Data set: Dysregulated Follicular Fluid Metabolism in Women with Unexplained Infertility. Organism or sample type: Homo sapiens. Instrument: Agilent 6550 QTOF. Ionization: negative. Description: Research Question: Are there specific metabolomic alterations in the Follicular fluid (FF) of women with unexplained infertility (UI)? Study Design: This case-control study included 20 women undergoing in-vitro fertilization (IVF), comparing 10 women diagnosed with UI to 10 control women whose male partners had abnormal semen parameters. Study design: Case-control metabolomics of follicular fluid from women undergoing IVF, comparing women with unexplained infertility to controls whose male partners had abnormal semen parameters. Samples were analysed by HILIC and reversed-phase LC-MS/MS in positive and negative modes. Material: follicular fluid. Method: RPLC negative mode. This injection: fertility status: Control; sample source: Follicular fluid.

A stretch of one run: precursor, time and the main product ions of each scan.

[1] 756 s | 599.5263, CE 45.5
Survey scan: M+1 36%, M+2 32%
127.0476 ... 67
186.9821 ... 65
187.0939 ... 67
264.9984 ... 57
326.9849 ... 82
332.9862 ... 62
338.9789 ... 60
340.9752 ... 70
364.9830 ... 100
378.9811 ... 65
384.9913 ... 68
426.9840 ... 62
444.9962 ... 59
502.9864 ... 59

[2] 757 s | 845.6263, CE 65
168.0415 ... 100
169.0441 ... 2

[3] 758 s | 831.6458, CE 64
168.0413 ... 100
241.0101 ... 2
255.2269 ... 2
279.2303 ... 4

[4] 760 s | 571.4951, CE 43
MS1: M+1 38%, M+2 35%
130.9926 ... 90
132.9905 ... 100
241.2166 ... 82
268.9964 ... 92
314.9809 ... 93
321.9790 ... 76
330.9783 ... 87
340.9757 ... 90
364.9811 ... 90
370.9791 ... 98
378.9622 ... 74
381.9913 ... 75
388.9374 ... 95
452.9954 ... 100

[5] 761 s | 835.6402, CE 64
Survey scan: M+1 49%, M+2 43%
168.0416 ... 100
169.0411 ... 5
204.9875 ... 2

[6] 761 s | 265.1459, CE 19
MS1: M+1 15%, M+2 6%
116.9946 ... 12
136.9956 ... 9
147.0064 ... 24
164.9954 ... 11
168.9857 ... 8
178.9922 ... 17
188.9872 ... 8
195.9905 ... 8
204.9850 ... 9
216.9889 ... 22
244.9846 ... 9
247.0001 ... 7
248.9936 ... 10
265.1466 ... 100

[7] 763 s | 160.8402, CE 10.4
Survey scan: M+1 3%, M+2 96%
114.9994 ... 37
142.9886 ... 18
160.8387 ... 100

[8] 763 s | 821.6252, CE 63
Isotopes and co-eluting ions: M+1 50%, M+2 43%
168.0415 ... 100
169.0450 ... 7
279.2302 ... 6
280.2129 ... 2
280.2292 ... 3
281.2456 ... 3
283.2588 ... 5
771.6262 ... 2

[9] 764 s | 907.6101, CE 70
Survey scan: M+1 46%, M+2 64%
134.9658 ... 10
144.9904 ... 13
154.9895 ... 10
168.0416 ... 100
256.2198 ... 10
266.9787 ... 14
288.9724 ... 13
303.2273 ... 24
322.9615 ... 10
366.9933 ... 11
388.9907 ... 13
498.9799 ... 10
532.9789 ... 10
569.0108 ... 10

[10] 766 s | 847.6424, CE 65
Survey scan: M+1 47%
168.0414 ... 100
169.0444 ... 3

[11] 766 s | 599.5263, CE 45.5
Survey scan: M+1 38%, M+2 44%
128.8787 ... 46
183.9836 ... 45
229.9376 ... 56
280.9773 ... 52
299.0221 ... 44
314.9871 ... 61
343.9872 ... 41
364.9818 ... 53
376.9821 ... 100
377.9603 ... 41
377.9802 ... 43
406.9921 ... 61
414.9976 ... 47
450.9874 ... 59

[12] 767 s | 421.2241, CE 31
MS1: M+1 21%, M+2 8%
205.1586 ... 63
226.9908 ... 35
228.9849 ... 41
248.9941 ... 53
254.9851 ... 32
266.9825 ... 57
268.9827 ... 34
278.9813 ... 100
282.9749 ... 35
298.9848 ... 40
314.9880 ... 43
316.9834 ... 84
340.9816 ... 59
382.9868 ... 34

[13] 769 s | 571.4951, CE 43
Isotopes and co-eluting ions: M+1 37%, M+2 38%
127.0352 ... 80
142.9890 ... 86
198.9948 ... 84
216.9875 ... 78
256.9872 ... 100
271.9837 ... 84
278.9881 ... 73
291.0036 ... 83
305.0159 ... 94
309.9778 ... 84
326.9895 ... 92
340.9794 ... 75
342.9693 ... 76
356.9903 ... 76

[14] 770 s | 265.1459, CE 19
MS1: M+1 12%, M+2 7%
121.0283 ... 8
147.0035 ... 10
178.9912 ... 20
179.0335 ... 14
181.9915 ... 6
182.9837 ... 8
190.0022 ... 6
203.0479 ... 6
207.0612 ... 6
216.9885 ... 35
223.0078 ... 7
224.9936 ... 6
244.9924 ... 8
265.1453 ... 100

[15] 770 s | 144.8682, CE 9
102.0340 ... 22
104.9932 ... 25
126.9922 ... 32
128.0520 ... 10
128.9905 ... 12
144.8699 ... 100

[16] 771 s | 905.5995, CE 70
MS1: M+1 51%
152.9970 ... 13
156.8949 ... 11
168.0414 ... 100
216.9885 ... 14
266.9796 ... 11
279.2256 ... 15
282.8891 ... 11
304.9832 ... 17
340.9839 ... 13
484.9857 ... 13
486.9818 ... 11
504.9818 ... 13
512.9931 ... 10
540.9917 ... 12

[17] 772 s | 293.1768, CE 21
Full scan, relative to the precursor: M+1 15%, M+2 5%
164.9948 ... 17
204.9899 ... 16
206.9833 ... 17
228.9834 ... 14
234.9827 ... 18
244.9831 ... 18
249.1856 ... 14
252.9855 ... 31
254.9870 ... 15
255.0008 ... 20
256.9832 ... 28
266.9817 ... 18
275.0096 ... 16
293.1769 ... 100

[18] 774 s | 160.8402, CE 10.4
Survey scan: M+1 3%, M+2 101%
114.9987 ... 2
118.0340 ... 5
122.9729 ... 3
140.9811 ... 3
142.9897 ... 16
160.8388 ... 100

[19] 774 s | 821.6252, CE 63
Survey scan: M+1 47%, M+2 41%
168.0414 ... 100
169.0440 ... 4
279.2278 ... 6
280.2321 ... 3
281.2435 ... 4
283.2637 ... 5
771.6165 ... 2

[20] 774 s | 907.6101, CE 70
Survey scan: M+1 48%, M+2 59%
128.8865 ... 14
145.0453 ... 13
168.0404 ... 100
169.0448 ... 14
190.9870 ... 12
228.9765 ... 12
236.9660 ... 13
390.9481 ... 13
407.9524 ... 21
410.9825 ... 18
440.9742 ... 11
452.9605 ... 12
483.9752 ... 12
596.9398 ... 14

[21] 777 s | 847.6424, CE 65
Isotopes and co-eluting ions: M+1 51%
168.0417 ... 100
169.0457 ... 4

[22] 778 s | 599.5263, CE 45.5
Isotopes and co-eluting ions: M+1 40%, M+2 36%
134.9854 ... 77
231.7377 ... 77
258.9992 ... 81
314.9829 ... 76
316.9860 ... 97
366.9799 ... 100
368.9781 ... 73
372.9835 ... 89
376.9809 ... 92
380.9712 ... 80
390.9664 ... 78
392.9809 ... 68
412.9820 ... 86
416.9764 ... 97

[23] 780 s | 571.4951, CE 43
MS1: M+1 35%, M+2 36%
113.0215 ... 60
128.0376 ... 65
160.9715 ... 58
162.9968 ... 57
268.9869 ... 65
294.9857 ... 73
302.9843 ... 100
316.9929 ... 66
340.9633 ... 64
342.9972 ... 73
351.0110 ... 61
353.9750 ... 58
388.9862 ... 69
397.9695 ... 57

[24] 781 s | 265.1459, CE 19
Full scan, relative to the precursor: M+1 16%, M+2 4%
140.9934 ... 17
142.9909 ... 11
146.8666 ... 11
147.0068 ... 12
178.9899 ... 9
179.0347 ... 10
190.9899 ... 10
198.9991 ... 12
214.9851 ... 11
216.9891 ... 57
224.9942 ... 11
244.9782 ... 17
246.9971 ... 12
265.1457 ... 100

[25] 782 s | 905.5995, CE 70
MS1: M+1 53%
116.9952 ... 13
146.8625 ... 14
168.0411 ... 100
194.9688 ... 11
204.9866 ... 12
251.8300 ... 11
266.9871 ... 12
281.2499 ... 19
321.9852 ... 14
322.9899 ... 12
440.9821 ... 11
483.0103 ... 14
499.9614 ... 12
502.9686 ... 17

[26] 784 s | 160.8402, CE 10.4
118.0274 ... 20
119.0142 ... 16
142.9723 ... 8
142.9944 ... 11
160.8412 ... 100

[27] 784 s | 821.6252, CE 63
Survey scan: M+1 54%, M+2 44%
168.0418 ... 100
169.0467 ... 2
279.2328 ... 11
280.2357 ... 4
281.2421 ... 4
283.2624 ... 7

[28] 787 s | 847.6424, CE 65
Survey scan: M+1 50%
168.0416 ... 100
169.0435 ... 4

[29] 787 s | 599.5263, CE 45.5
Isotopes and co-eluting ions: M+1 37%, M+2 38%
118.9879 ... 64
125.0943 ... 37
152.9935 ... 42
182.9849 ... 71
195.0100 ... 70
272.0062 ... 37
280.9983 ... 40
298.9740 ... 37
331.9830 ... 44
352.9787 ... 50
353.0010 ... 39
355.9835 ... 38
376.9830 ... 100
520.9849 ... 46

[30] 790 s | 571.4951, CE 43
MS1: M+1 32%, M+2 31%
125.0963 ... 100
145.0486 ... 75
162.9573 ... 64
166.1191 ... 62
180.9879 ... 63
272.9548 ... 83
342.9790 ... 79
343.0013 ... 82
364.9862 ... 71
385.0092 ... 90
390.9995 ... 66
428.0587 ... 61
430.9860 ... 74
462.9732 ... 61

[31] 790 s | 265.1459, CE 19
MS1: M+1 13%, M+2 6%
116.9932 ... 10
121.0266 ... 25
136.9814 ... 10
147.0080 ... 12
166.9909 ... 12
178.9924 ... 19
198.9973 ... 19
209.0198 ... 12
216.9893 ... 31
226.9912 ... 10
244.9797 ... 19
248.9515 ... 13
248.9708 ... 12
265.1442 ... 100

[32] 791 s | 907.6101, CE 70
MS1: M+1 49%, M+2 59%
130.9898 ... 27
165.0396 ... 31
168.0405 ... 100
204.9892 ... 23
228.9897 ... 26
263.0049 ... 23
408.9885 ... 26
435.0043 ... 28
439.9595 ... 23
464.9308 ... 24
492.9785 ... 34
569.9654 ... 26
600.9753 ... 25
701.9875 ... 25

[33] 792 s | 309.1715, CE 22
119.0498 ... 8
149.0966 ... 23
183.0101 ... 100
184.0170 ... 35
197.0254 ... 11
204.9877 ... 18
240.9862 ... 8
242.9858 ... 12
268.9843 ... 8
272.9854 ... 8
288.9870 ... 7
290.9835 ... 19
292.9789 ... 11
309.1695 ... 32

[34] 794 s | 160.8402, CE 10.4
114.9985 ... 14
142.9884 ... 10
160.8410 ... 100

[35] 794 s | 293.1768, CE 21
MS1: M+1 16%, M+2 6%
177.0144 ... 7
192.0970 ... 7
193.1590 ... 22
216.9740 ... 7
216.9896 ... 9
228.9813 ... 12
234.9921 ... 8
248.9926 ... 9
254.9822 ... 18
266.9852 ... 11
272.9954 ... 12
275.0104 ... 7
276.9887 ... 8
293.1756 ... 100

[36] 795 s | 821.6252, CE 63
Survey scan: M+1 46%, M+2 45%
168.0408 ... 100
169.0434 ... 5
279.2318 ... 14
280.2371 ... 5
281.2452 ... 6
283.2626 ... 13
284.2682 ... 3
305.2447 ... 2
771.6303 ... 5

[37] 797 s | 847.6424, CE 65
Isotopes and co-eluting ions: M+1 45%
168.0415 ... 100
169.0445 ... 5

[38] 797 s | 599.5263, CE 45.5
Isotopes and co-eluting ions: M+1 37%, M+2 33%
125.0953 ... 79
130.9900 ... 46
145.0480 ... 55
146.0532 ... 46
152.9963 ... 57
159.0033 ... 79
188.9961 ... 46
221.1157 ... 53
334.9842 ... 49
346.9945 ... 61
352.9730 ... 65
376.9703 ... 100
404.9799 ... 66
405.9927 ... 49

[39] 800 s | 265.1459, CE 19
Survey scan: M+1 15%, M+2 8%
116.9934 ... 18
121.0204 ... 7
135.9910 ... 6
147.0024 ... 16
154.9878 ... 9
176.9857 ... 6
178.9851 ... 6
179.0292 ... 8
184.9754 ... 8
197.0008 ... 6
216.9871 ... 22
228.9898 ... 12
235.0179 ... 6
265.1448 ... 100

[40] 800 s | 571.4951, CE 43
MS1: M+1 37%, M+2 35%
126.0996 ... 62
140.9231 ... 92
159.0663 ... 73
187.0901 ... 74
228.2079 ... 76
236.0255 ... 73
306.9655 ... 69
318.9797 ... 69
326.9835 ... 75
338.9496 ... 70
354.9796 ... 73
361.0071 ... 70
428.9722 ... 100
461.1024 ... 64

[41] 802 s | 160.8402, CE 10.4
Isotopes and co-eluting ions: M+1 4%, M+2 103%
117.9263 ... 100
118.0289 ... 95
119.0295 ... 84
142.9837 ... 88
160.8379 ... 94

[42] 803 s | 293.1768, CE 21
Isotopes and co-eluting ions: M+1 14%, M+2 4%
116.9944 ... 10
176.9924 ... 11
183.0104 ... 10
185.0013 ... 11
190.9913 ... 12
193.1597 ... 16
206.9822 ... 18
226.9890 ... 10
228.9860 ... 21
254.9872 ... 23
256.9806 ... 12
266.9810 ... 17
274.9887 ... 11
293.1775 ... 100

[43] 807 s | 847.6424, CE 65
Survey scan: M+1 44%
168.0415 ... 100
169.0452 ... 3
799.6656 ... 2

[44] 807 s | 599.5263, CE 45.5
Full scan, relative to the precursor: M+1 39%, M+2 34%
111.0792 ... 89
145.0337 ... 54
217.0299 ... 60
219.0867 ... 53
221.1057 ... 62
302.9849 ... 55
330.9807 ... 94
340.9785 ... 100
366.9837 ... 59
376.9812 ... 99
386.9825 ... 58
396.9912 ... 57
407.0067 ... 63
414.9809 ... 79

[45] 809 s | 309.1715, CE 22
149.0978 ... 24
183.0097 ... 100
184.0164 ... 11
204.9888 ... 19
221.0050 ... 9
240.9888 ... 26
242.9860 ... 14
244.9802 ... 15
250.9884 ... 12
266.9835 ... 8
270.9931 ... 9
272.9942 ... 12
290.9837 ... 34
309.1730 ... 52

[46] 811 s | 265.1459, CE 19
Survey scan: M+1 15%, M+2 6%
104.0489 ... 9
121.0274 ... 16
140.9960 ... 9
147.0078 ... 13
148.8624 ... 20
151.0387 ... 8
161.0484 ... 10
178.9924 ... 20
179.0648 ... 9
198.9950 ... 9
216.9494 ... 9
216.9883 ... 32
248.9759 ... 11
265.1456 ... 100

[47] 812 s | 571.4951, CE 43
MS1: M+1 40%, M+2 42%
112.9820 ... 71
204.9842 ... 73
259.0367 ... 62
260.9959 ... 100
265.9822 ... 77
270.9848 ... 66
280.9956 ... 66
312.9908 ... 62
340.9817 ... 76
350.9636 ... 62
350.9895 ... 63
359.9812 ... 81
373.3037 ... 70
386.9741 ... 78

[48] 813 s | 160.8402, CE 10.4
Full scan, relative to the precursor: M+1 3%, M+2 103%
118.0281 ... 8
119.0258 ... 3
142.9728 ... 19
160.8388 ... 100

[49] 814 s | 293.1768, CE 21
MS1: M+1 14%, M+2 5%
142.9937 ... 16
166.9902 ... 20
178.9906 ... 24
190.9890 ... 15
204.9861 ... 15
226.9906 ... 23
228.9871 ... 23
230.9844 ... 18
244.9830 ... 26
254.9844 ... 26
255.0065 ... 18
264.9879 ... 18
274.9903 ... 15
293.1773 ... 100

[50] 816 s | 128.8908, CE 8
108.9863 ... 28
115.9087 ... 29
128.8910 ... 100

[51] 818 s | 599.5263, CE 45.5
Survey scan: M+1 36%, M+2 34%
108.9865 ... 73
118.9919 ... 77
125.0959 ... 100
127.0313 ... 97
162.9980 ... 81
204.9995 ... 85
241.0036 ... 74
283.0033 ... 82
306.9802 ... 76
322.9909 ... 88
342.9910 ... 75
376.9884 ... 95
390.9804 ... 71
426.9786 ... 78

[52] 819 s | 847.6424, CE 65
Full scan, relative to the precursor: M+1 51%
168.0412 ... 100
169.0443 ... 3
283.2609 ... 2

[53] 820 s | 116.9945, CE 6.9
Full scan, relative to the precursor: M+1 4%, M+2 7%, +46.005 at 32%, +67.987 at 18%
116.9282 ... 8
116.9925 ... 100
117.0313 ... 2
117.4770 ... 1

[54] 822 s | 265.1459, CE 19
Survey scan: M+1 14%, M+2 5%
107.0415 ... 7
116.9957 ... 7
121.0281 ... 13
140.9922 ... 11
146.8665 ... 7
147.0054 ... 19
178.9942 ... 9
179.0323 ... 20
198.9751 ... 6
206.9879 ... 8
216.9885 ... 21
244.9817 ... 10
246.9835 ... 6
265.1464 ... 100

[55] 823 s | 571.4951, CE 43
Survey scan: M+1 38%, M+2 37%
125.0956 ... 59
145.0495 ... 60
178.9779 ... 60
238.9909 ... 62
244.9795 ... 63
248.9883 ... 55
291.0082 ... 58
304.0037 ... 68
424.9915 ... 69
426.9801 ... 100
428.9799 ... 85
445.9758 ... 67
474.0448 ... 56
506.9460 ... 79

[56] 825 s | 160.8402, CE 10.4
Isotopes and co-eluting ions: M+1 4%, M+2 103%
118.0303 ... 38
119.0319 ... 20
141.9997 ... 5
144.9937 ... 33
160.8409 ... 100

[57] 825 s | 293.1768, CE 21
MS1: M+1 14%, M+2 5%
116.9807 ... 12
123.8801 ... 15
176.9954 ... 14
178.9918 ... 12
202.9935 ... 14
211.0060 ... 12
228.9885 ... 18
244.9824 ... 12
252.9894 ... 27
254.9849 ... 17
256.9774 ... 16
275.0077 ... 14
276.9915 ... 16
293.1761 ... 100

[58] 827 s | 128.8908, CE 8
114.0192 ... 36
128.8901 ... 100

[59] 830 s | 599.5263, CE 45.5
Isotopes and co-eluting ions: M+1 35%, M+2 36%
125.0929 ... 88
216.9903 ... 32
242.9576 ... 29
316.9868 ... 31
324.0125 ... 29
348.9851 ... 35
376.9786 ... 100
396.9855 ... 30
404.9701 ... 36
436.9717 ... 34
442.9800 ... 34
458.9679 ... 46
471.9698 ... 30
501.0042 ... 28

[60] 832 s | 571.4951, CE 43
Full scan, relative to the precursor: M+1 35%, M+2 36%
144.8658 ... 49
146.8640 ... 100
153.1221 ... 30
162.8377 ... 29
171.1015 ... 29
252.9987 ... 34
266.9994 ... 50
271.0250 ... 31
323.0036 ... 43
361.0139 ... 36
414.9799 ... 39
415.0016 ... 30
440.9702 ... 31
492.9683 ... 29

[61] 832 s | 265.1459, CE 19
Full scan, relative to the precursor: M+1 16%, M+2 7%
108.9906 ... 11
119.0102 ... 8
121.0286 ... 12
140.9964 ... 8
146.8666 ... 8
147.0067 ... 22
148.8648 ... 10
178.9919 ... 23
185.0144 ... 8
198.9991 ... 9
216.9867 ... 36
248.9935 ... 17
253.9788 ... 10
265.1443 ... 100

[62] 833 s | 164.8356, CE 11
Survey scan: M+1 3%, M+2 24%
108.0168 ... 44
115.9641 ... 12
116.9944 ... 13
121.0247 ... 49
124.0115 ... 45
144.9864 ... 28
164.8341 ... 100

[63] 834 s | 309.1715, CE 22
149.0936 ... 35
183.0103 ... 100
184.0181 ... 22
185.0206 ... 8
202.9944 ... 10
204.9868 ... 21
222.9975 ... 10
224.9938 ... 10
240.9859 ... 14
242.9864 ... 11
272.9858 ... 9
290.9904 ... 13
292.9825 ... 10
309.1734 ... 46

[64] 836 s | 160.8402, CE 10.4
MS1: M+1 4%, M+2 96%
114.9838 ... 18
118.0261 ... 26
119.0017 ... 12
160.8412 ... 100

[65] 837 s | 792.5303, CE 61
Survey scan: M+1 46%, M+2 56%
168.0421 ... 20
224.0677 ... 8
242.0688 ... 2
255.2312 ... 51
256.2341 ... 10
279.2311 ... 100
280.2333 ... 21
281.2461 ... 36
282.2311 ... 3
282.2504 ... 4
355.9839 ... 3
424.9776 ... 3
450.9823 ... 3
507.9761 ... 3

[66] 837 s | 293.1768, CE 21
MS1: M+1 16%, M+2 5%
183.0064 ... 13
204.9880 ... 11
206.9862 ... 14
211.0182 ... 13
226.9917 ... 21
228.9870 ... 37
230.9846 ... 14
242.9823 ... 12
244.9484 ... 11
254.9854 ... 18
256.9833 ... 13
266.9862 ... 15
276.9835 ... 16
293.1727 ... 100

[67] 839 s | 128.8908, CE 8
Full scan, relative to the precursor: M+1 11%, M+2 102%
128.8754 ... 49
128.8913 ... 100
128.9737 ... 7
128.9937 ... 30

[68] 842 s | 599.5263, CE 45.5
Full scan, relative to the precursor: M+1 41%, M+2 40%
146.9846 ... 67
150.8825 ... 94
176.9996 ... 58
216.9941 ... 61
217.9917 ... 62
280.0034 ... 71
327.9864 ... 100
336.0009 ... 79
340.9977 ... 63
342.9673 ... 87
376.9826 ... 94
379.0025 ... 59
383.9810 ... 66
388.9776 ... 61

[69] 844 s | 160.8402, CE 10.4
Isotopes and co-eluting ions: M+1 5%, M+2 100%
114.9993 ... 22
118.0286 ... 9
160.8409 ... 100

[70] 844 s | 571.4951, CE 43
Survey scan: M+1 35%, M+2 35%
184.9910 ... 65
192.9859 ... 90
226.9887 ... 77
303.9926 ... 87
306.9929 ... 66
319.0107 ... 72
326.9899 ... 100
330.9755 ... 100
352.9818 ... 93
359.9780 ... 83
360.0026 ... 77
401.2076 ... 70
403.9813 ... 70
474.9777 ... 87

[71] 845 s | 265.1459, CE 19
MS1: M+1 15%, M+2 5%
116.9946 ... 13
121.0292 ... 25
146.8647 ... 10
147.0095 ... 15
150.8856 ... 11
152.9933 ... 10
167.0718 ... 9
178.9927 ... 17
216.9882 ... 37
218.9832 ... 11
226.9878 ... 11
244.9791 ... 22
246.9989 ... 14
265.1460 ... 100

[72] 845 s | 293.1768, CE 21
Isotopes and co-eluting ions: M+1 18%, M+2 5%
136.0905 ... 12
183.0082 ... 9
193.1584 ... 34
226.9905 ... 15
228.9882 ... 35
244.9814 ... 10
248.9892 ... 13
254.9773 ... 11
254.9946 ... 12
256.9828 ... 11
266.9854 ... 10
272.9810 ... 11
279.9482 ... 10
293.1771 ... 100

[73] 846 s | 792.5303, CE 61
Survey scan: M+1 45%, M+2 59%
146.9811 ... 4
168.0422 ... 24
224.0661 ... 3
236.0019 ... 3
255.2302 ... 54
256.1869 ... 3
256.2327 ... 13
268.7882 ... 2
279.2314 ... 100
280.2343 ... 27
281.2470 ... 27
282.2503 ... 10
328.9830 ... 2
364.9843 ... 3

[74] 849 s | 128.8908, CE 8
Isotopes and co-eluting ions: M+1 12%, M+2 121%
123.7983 ... 8
128.8915 ... 100

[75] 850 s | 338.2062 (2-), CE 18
183.0109 ... 76
216.9848 ... 30
254.9852 ... 30
278.9867 ... 42
290.9861 ... 47
298.9939 ... 32
301.0077 ... 24
318.9808 ... 45
320.9849 ... 35
338.2021 ... 25
340.2001 ... 100
340.9835 ... 56
341.1712 ... 32
341.1926 ... 28

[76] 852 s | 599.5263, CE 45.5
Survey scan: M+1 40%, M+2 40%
187.0940 ... 52
223.0381 ... 48
249.0036 ... 58
252.9903 ... 50
265.0183 ... 47
267.9955 ... 54
326.9842 ... 100
327.9913 ... 65
331.9786 ... 47
376.9984 ... 64
396.9797 ... 50
402.9532 ... 60
413.9378 ... 51
483.0254 ... 46

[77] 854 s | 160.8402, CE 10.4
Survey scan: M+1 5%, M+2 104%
133.0260 ... 16
160.8414 ... 100

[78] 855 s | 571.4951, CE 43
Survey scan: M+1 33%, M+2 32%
113.0009 ... 51
125.0927 ... 68
128.8904 ... 59
146.8638 ... 76
240.7820 ... 50
254.9863 ... 69
297.9698 ... 56
304.9822 ... 53
320.9923 ... 48
330.9745 ... 100
426.9756 ... 64
426.9976 ... 50
445.9602 ... 50
451.9604 ... 48

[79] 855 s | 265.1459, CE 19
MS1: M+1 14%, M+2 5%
107.0503 ... 12
116.9946 ... 15
121.0266 ... 14
130.9907 ... 8
146.8659 ... 10
147.0055 ... 17
148.8648 ... 7
166.9924 ... 10
178.9904 ... 21
216.9863 ... 28
228.9871 ... 10
244.9965 ... 9
248.9896 ... 10
265.1461 ... 100

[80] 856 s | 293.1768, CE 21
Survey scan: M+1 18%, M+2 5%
164.9868 ... 9
178.9910 ... 13
183.0114 ... 13
193.1603 ... 10
209.0001 ... 11
228.9879 ... 24
244.9868 ... 10
248.9926 ... 12
254.9828 ... 10
256.9756 ... 12
266.9839 ... 17
274.9933 ... 10
276.9855 ... 19
293.1767 ... 100

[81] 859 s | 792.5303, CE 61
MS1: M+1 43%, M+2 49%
168.0410 ... 24
224.0604 ... 4
255.2300 ... 47
256.2352 ... 9
262.9738 ... 5
279.2313 ... 100
280.2334 ... 22
281.2474 ... 27
282.2463 ... 4
306.9764 ... 3
445.9970 ... 3
462.9822 ... 3
476.9740 ... 4
555.9738 ... 3

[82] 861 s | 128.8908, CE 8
128.8907 ... 100
129.0086 ... 2

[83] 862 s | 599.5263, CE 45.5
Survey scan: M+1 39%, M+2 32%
113.0221 ... 43
120.9803 ... 54
125.0925 ... 100
146.8675 ... 52
148.8614 ... 50
178.8258 ... 45
191.1080 ... 44
270.0590 ... 46
278.9850 ... 66
297.9938 ... 49
316.9804 ... 43
362.9845 ... 58
376.9828 ... 59
381.9653 ... 44

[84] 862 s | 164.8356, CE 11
116.9935 ... 100
120.9044 ... 19
120.9337 ... 10
132.8538 ... 18
144.9902 ... 28
164.8370 ... 75

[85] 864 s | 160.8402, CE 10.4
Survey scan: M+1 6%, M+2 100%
108.9825 ... 4
121.0667 ... 8
142.9890 ... 6
160.8405 ... 100

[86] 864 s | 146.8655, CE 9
120.9867 ... 49
128.9785 ... 23
146.8646 ... 100

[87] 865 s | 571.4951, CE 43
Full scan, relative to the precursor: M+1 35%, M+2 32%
129.0107 ... 51
144.8678 ... 100
150.8822 ... 59
275.1684 ... 51
279.0166 ... 49
292.9839 ... 55
303.9847 ... 70
316.9867 ... 87
319.0045 ... 93
340.9863 ... 64
374.9883 ... 56
376.9807 ... 98
390.9789 ... 58
412.9864 ... 47

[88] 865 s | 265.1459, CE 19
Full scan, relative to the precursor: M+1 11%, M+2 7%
147.0095 ... 13
154.9898 ... 15
178.9901 ... 32
179.0300 ... 12
198.9743 ... 7
204.9872 ... 10
216.9859 ... 21
217.9745 ... 9
226.9930 ... 20
228.9866 ... 8
244.9827 ... 16
246.9937 ... 14
248.9889 ... 12
265.1472 ... 100

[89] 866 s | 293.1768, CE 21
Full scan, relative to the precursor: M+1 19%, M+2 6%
132.9913 ... 12
166.0019 ... 11
178.9878 ... 13
180.9879 ... 15
183.0111 ... 19
204.9684 ... 12
226.9928 ... 15
228.9857 ... 42
234.9735 ... 16
234.9925 ... 11
252.9897 ... 18
266.9864 ... 18
276.9895 ... 17
293.1771 ... 100

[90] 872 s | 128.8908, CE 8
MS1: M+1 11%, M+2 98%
102.9933 ... 48
128.8908 ... 100

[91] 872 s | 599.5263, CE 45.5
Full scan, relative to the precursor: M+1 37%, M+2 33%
131.0337 ... 43
146.8667 ... 55
221.1178 ... 100
227.2476 ... 58
230.9884 ... 45
288.9919 ... 45
306.9684 ... 42
308.9976 ... 54
348.9894 ... 66
376.9751 ... 50
377.9868 ... 49
406.9897 ... 50
426.9723 ... 51
428.9632 ... 43
